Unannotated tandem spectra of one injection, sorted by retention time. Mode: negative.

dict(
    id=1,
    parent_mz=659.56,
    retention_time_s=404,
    productMz=[126.91, 250.75, 252.75, 499.73, 116.93, 419.80],
    abundance=[100, 55, 45, 29, 21, 17]
)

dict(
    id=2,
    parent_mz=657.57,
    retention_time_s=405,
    productMz=[126.90, 250.75, 252.75, 248.75, 325.89, 218.83],
    abundance=[100, 55, 32, 21, 18, 13]
)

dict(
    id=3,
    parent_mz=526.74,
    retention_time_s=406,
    productMz=[126.91, 274.82],
    abundance=[100, 13]
)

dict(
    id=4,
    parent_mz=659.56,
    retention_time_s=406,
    productMz=[126.91, 252.75, 250.76, 499.73, 417.80, 254.75, 137.10, 248.76],
    abundance=[100, 65, 38, 28, 20, 16, 12, 12]
)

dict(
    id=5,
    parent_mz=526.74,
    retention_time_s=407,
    productMz=[126.90],
    abundance=[100]
)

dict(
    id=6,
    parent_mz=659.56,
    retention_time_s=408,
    productMz=[252.75, 126.91, 250.75, 499.73, 497.73, 417.80, 254.75, 182.83, 325.90],
    abundance=[100, 84, 64, 25, 24, 14, 11, 9, 8]
)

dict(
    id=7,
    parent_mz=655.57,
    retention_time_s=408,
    productMz=[126.91, 250.75, 248.75, 417.80, 497.73, 570.07, 325.89, 327.90, 252.75, 403.81],
    abundance=[100, 35, 8, 7, 6, 6, 5, 4, 4, 4]
)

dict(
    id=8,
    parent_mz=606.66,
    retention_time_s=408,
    productMz=[126.91],
    abundance=[100]
)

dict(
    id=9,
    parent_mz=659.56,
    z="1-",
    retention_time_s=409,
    productMz=[252.75, 250.75, 126.91, 499.73, 254.75, 497.73, 405.81, 417.80, 419.80, 407.80],
    abundance=[100, 98, 86, 29, 16, 9, 7, 7, 7, 6]
)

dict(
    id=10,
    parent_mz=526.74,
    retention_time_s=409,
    productMz=[126.91, 203.04],
    abundance=[100, 34]
)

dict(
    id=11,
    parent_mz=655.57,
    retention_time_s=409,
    productMz=[126.91, 250.76, 248.76, 252.75, 497.73, 405.80, 415.81, 238.84, 403.80, 495.73],
    abundance=[100, 50, 27, 19, 12, 5, 5, 5, 5, 5]
)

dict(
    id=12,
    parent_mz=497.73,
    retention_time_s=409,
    productMz=[400.87, 360.06],
    abundance=[100, 91]
)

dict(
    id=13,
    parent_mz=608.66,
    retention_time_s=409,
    productMz=[126.90],
    abundance=[100]
)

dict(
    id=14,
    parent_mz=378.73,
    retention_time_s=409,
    productMz=[221.15, 294.90],
    abundance=[100, 93]
)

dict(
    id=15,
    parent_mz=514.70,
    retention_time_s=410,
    productMz=[126.91, 279.92, 270.93, 235.06],
    abundance=[100, 38, 35, 34]
)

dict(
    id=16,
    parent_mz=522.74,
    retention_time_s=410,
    productMz=[126.91],
    abundance=[100]
)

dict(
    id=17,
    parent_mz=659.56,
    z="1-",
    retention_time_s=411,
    productMz=[250.75, 252.75, 126.91, 254.75, 499.73, 497.73, 327.89, 417.81, 405.80, 417.80],
    abundance=[100, 95, 73, 32, 27, 22, 12, 11, 9, 9]
)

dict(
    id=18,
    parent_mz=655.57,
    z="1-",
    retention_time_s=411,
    productMz=[126.91, 250.75, 248.76, 252.75, 403.81, 497.73, 405.80, 495.73, 325.89, 415.81],
    abundance=[100, 47, 22, 14, 10, 7, 6, 4, 4, 4]
)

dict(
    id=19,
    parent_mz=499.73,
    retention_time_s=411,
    productMz=[126.90, 216.97, 332.19],
    abundance=[100, 28, 27]
)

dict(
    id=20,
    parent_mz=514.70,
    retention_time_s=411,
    productMz=[126.90, 270.92, 292.83, 241.92, 170.85, 315.00, 136.88, 113.01],
    abundance=[100, 92, 77, 73, 53, 53, 51, 50]
)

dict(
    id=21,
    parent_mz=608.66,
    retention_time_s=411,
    productMz=[126.90, 431.14],
    abundance=[100, 48]
)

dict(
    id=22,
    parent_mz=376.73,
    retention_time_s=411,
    productMz=[126.90, 220.15],
    abundance=[100, 81]
)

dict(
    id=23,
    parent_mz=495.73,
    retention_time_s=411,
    productMz=[126.91, 377.88],
    abundance=[100, 49]
)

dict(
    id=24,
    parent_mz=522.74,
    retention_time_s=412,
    productMz=[126.90, 203.04],
    abundance=[100, 65]
)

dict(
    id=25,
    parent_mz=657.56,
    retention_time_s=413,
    productMz=[126.91, 250.75, 252.75, 248.76, 405.80, 497.73, 499.73, 419.80, 325.90, 240.83],
    abundance=[100, 63, 46, 19, 15, 13, 8, 8, 7, 5]
)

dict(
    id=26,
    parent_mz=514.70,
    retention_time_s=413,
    productMz=[126.91],
    abundance=[100]
)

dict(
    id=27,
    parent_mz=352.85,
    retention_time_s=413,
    productMz=[320.11],
    abundance=[100]
)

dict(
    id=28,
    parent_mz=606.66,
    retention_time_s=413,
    productMz=[126.91, 126.92],
    abundance=[100, 17]
)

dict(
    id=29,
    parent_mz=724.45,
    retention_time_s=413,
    productMz=[126.90, 400.75, 320.82, 564.59, 372.76, 318.83, 218.83, 374.75, 402.75, 322.82],
    abundance=[100, 58, 50, 45, 38, 34, 25, 23, 22, 22]
)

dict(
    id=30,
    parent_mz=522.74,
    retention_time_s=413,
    productMz=[126.91],
    abundance=[100]
)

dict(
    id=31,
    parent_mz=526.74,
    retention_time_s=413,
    productMz=[126.90],
    abundance=[100]
)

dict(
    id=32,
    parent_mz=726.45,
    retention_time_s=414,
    productMz=[126.91, 402.75, 320.83, 374.75, 322.84, 372.76, 568.94, 338.82, 274.78],
    abundance=[100, 70, 50, 40, 22, 22, 19, 19, 16]
)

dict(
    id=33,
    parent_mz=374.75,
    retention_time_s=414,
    productMz=[126.91],
    abundance=[100]
)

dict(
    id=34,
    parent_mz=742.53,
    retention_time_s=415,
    productMz=[126.91, 216.84, 214.83, 456.78, 334.85, 362.83],
    abundance=[100, 51, 45, 39, 18, 18]
)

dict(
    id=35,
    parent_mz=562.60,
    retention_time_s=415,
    productMz=[126.91, 320.82, 239.91, 242.91, 241.90, 160.99, 211.92, 372.75],
    abundance=[100, 59, 55, 45, 43, 34, 28, 26]
)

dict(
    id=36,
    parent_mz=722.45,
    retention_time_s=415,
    productMz=[126.90, 398.75, 374.75, 402.75, 320.82, 372.76, 319.93, 642.52, 560.59],
    abundance=[100, 70, 49, 49, 47, 40, 39, 29, 28]
)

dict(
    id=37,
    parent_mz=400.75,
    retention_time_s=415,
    productMz=[294.90, 317.21],
    abundance=[100, 84]
)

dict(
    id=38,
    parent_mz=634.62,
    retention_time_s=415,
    productMz=[126.91, 270.85, 314.94, 268.84, 182.82],
    abundance=[100, 68, 33, 22, 18]
)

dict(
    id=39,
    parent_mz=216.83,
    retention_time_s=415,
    productMz=[172.85],
    abundance=[100]
)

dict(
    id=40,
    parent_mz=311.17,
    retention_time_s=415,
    productMz=[311.17],
    abundance=[100]
)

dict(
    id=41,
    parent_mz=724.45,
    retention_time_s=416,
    productMz=[126.90, 320.82, 374.75, 318.82, 372.76, 683.04, 402.75],
    abundance=[100, 68, 46, 41, 38, 33, 29]
)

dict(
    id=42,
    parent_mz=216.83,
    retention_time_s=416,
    productMz=[172.84],
    abundance=[100]
)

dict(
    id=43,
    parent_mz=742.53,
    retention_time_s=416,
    productMz=[126.91, 182.83, 421.10, 296.93, 412.68],
    abundance=[100, 22, 15, 14, 14]
)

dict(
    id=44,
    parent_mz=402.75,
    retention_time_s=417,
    productMz=[126.90],
    abundance=[100]
)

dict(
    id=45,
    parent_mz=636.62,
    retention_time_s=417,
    productMz=[126.90, 270.84, 252.76, 272.84, 126.89, 268.84],
    abundance=[100, 70, 51, 42, 35, 31]
)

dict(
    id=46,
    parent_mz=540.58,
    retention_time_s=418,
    productMz=[126.91],
    abundance=[100]
)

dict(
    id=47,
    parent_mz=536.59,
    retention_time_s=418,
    productMz=[126.91],
    abundance=[100]
)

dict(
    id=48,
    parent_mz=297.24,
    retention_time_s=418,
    productMz=[183.14, 297.25, 279.23],
    abundance=[100, 96, 47]
)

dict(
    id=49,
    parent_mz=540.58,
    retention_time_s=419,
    productMz=[126.91],
    abundance=[100]
)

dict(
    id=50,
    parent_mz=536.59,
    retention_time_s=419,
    productMz=[126.90],
    abundance=[100]
)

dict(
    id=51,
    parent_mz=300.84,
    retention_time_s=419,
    productMz=[157.99],
    abundance=[100]
)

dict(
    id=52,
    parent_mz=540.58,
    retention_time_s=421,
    productMz=[126.90, 160.84],
    abundance=[100, 53]
)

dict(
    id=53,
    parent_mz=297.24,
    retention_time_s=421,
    productMz=[297.25, 183.14, 279.23],
    abundance=[100, 49, 37]
)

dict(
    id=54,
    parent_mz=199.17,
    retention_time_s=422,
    productMz=[199.17],
    abundance=[100]
)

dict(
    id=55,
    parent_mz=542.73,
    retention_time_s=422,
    productMz=[126.91, 172.84],
    abundance=[100, 42]
)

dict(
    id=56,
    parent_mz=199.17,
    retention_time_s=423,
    productMz=[199.17],
    abundance=[100]
)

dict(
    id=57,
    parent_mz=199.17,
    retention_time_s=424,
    productMz=[199.17],
    abundance=[100]
)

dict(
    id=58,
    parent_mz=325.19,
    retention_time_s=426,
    productMz=[325.19, 324.07],
    abundance=[100, 16]
)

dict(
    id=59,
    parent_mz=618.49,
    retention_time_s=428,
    productMz=[126.91],
    abundance=[100]
)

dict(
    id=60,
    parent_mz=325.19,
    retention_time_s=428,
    productMz=[325.19],
    abundance=[100]
)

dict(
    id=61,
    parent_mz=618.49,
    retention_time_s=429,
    productMz=[126.91, 250.76, 205.89],
    abundance=[100, 28, 26]
)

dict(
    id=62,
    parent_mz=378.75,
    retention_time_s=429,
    productMz=[126.90],
    abundance=[100]
)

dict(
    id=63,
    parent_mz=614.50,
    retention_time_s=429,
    productMz=[126.90],
    abundance=[100]
)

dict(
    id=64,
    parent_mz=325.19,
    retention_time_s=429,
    productMz=[325.19],
    abundance=[100]
)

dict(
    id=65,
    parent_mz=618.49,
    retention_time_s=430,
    productMz=[126.91],
    abundance=[100]
)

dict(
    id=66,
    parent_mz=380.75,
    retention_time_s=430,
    productMz=[214.94],
    abundance=[100]
)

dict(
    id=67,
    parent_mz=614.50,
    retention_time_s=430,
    productMz=[126.91, 418.25, 192.88, 190.88],
    abundance=[100, 28, 27, 26]
)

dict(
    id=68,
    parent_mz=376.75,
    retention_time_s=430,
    productMz=[157.84],
    abundance=[100]
)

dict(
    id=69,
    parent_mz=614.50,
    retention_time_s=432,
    productMz=[126.90, 190.88],
    abundance=[100, 26]
)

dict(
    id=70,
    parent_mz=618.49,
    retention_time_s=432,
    productMz=[126.91, 516.92, 116.93],
    abundance=[100, 29, 20]
)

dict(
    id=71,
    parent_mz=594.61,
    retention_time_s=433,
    productMz=[126.90, 122.72, 432.76, 272.92, 376.75, 352.85],
    abundance=[100, 70, 70, 58, 57, 53]
)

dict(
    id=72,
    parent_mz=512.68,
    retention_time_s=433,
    productMz=[126.91],
    abundance=[100]
)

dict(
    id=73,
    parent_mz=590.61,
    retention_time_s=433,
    productMz=[126.90, 372.76, 431.77, 270.93, 354.84, 312.86, 350.85],
    abundance=[100, 93, 92, 72, 69, 60, 60]
)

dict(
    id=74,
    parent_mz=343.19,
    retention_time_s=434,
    productMz=[343.19],
    abundance=[100]
)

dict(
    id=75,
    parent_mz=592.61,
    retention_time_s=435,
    productMz=[126.91, 432.76, 434.77, 374.75, 252.83],
    abundance=[100, 75, 61, 54, 52]
)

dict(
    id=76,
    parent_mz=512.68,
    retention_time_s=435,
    productMz=[126.91, 469.24],
    abundance=[100, 23]
)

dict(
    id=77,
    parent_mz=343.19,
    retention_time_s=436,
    productMz=[343.19],
    abundance=[100]
)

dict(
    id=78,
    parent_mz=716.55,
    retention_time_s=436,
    productMz=[126.91, 216.83, 214.84, 218.83, 558.60],
    abundance=[100, 56, 16, 16, 10]
)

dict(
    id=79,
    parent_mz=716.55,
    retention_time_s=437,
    productMz=[126.91, 216.83, 170.85, 636.55, 298.76, 116.93, 270.90, 376.83, 214.83, 478.68],
    abundance=[100, 44, 12, 11, 11, 11, 10, 10, 10, 10]
)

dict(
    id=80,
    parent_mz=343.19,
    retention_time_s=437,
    productMz=[343.19],
    abundance=[100]
)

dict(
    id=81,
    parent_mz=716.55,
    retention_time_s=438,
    productMz=[126.91, 216.83, 174.84, 172.84, 214.84, 458.76, 218.83, 230.81, 306.91, 558.60],
    abundance=[100, 24, 18, 18, 11, 11, 10, 8, 8, 7]
)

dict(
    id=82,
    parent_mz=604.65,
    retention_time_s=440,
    productMz=[126.91],
    abundance=[100]
)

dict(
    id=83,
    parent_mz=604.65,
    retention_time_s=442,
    productMz=[126.91],
    abundance=[100]
)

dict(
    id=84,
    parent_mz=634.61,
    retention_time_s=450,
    productMz=[494.68, 414.74, 496.67, 412.75, 416.75, 160.84, 126.90],
    abundance=[100, 69, 67, 52, 45, 30, 27]
)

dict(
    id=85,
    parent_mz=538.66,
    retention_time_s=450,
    productMz=[126.90, 216.83],
    abundance=[100, 57]
)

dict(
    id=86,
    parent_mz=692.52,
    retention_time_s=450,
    productMz=[126.90, 238.75, 160.84, 182.82, 236.75, 190.88, 158.85, 440.74],
    abundance=[100, 58, 53, 51, 50, 35, 31, 27]
)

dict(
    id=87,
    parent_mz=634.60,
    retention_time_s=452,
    productMz=[126.90, 496.67, 494.67, 414.75, 412.75, 416.74, 495.68, 415.75, 498.67, 472.75],
    abundance=[100, 88, 79, 55, 54, 51, 43, 38, 26, 24]
)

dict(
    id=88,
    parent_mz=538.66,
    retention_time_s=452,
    productMz=[126.90],
    abundance=[100]
)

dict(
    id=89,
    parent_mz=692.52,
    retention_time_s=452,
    productMz=[126.90, 238.75, 236.75, 240.75, 158.85, 502.67, 160.84],
    abundance=[100, 77, 38, 32, 29, 23, 18]
)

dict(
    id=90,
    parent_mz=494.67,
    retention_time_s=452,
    productMz=[126.91],
    abundance=[100]
)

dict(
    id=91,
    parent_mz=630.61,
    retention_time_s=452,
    productMz=[412.75, 126.90, 494.67, 492.68, 410.75, 358.10],
    abundance=[100, 86, 78, 52, 46, 25]
)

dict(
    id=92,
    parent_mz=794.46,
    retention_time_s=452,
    productMz=[126.91, 216.83, 494.67, 220.76, 339.20],
    abundance=[100, 50, 41, 29, 25]
)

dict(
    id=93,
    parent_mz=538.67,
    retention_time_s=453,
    productMz=[126.90],
    abundance=[100]
)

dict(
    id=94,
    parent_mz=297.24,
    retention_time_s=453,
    productMz=[297.25],
    abundance=[100]
)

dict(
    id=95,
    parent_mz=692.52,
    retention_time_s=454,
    productMz=[126.91, 238.75, 454.76, 160.84, 452.76, 236.75, 158.85, 304.83, 158.84],
    abundance=[100, 88, 65, 38, 38, 37, 32, 32, 29]
)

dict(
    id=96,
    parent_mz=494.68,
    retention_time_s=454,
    productMz=[478.36],
    abundance=[100]
)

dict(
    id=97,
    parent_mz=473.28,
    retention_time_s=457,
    productMz=[473.29, 126.91],
    abundance=[100, 45]
)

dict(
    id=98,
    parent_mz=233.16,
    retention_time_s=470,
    productMz=[233.16],
    abundance=[100]
)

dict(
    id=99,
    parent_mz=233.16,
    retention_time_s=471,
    productMz=[233.16],
    abundance=[100]
)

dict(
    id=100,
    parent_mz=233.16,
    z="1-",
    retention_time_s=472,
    productMz=[233.16, 233.22, 118.13],
    abundance=[100, 1, 1]
)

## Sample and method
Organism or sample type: Asparagopsis taxiformis
Instrument: Bruker timsTOF
Sample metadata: sampling year: 2023; material: gametophyte thalli; time: Spring; month: 4; sample source: sample
Title: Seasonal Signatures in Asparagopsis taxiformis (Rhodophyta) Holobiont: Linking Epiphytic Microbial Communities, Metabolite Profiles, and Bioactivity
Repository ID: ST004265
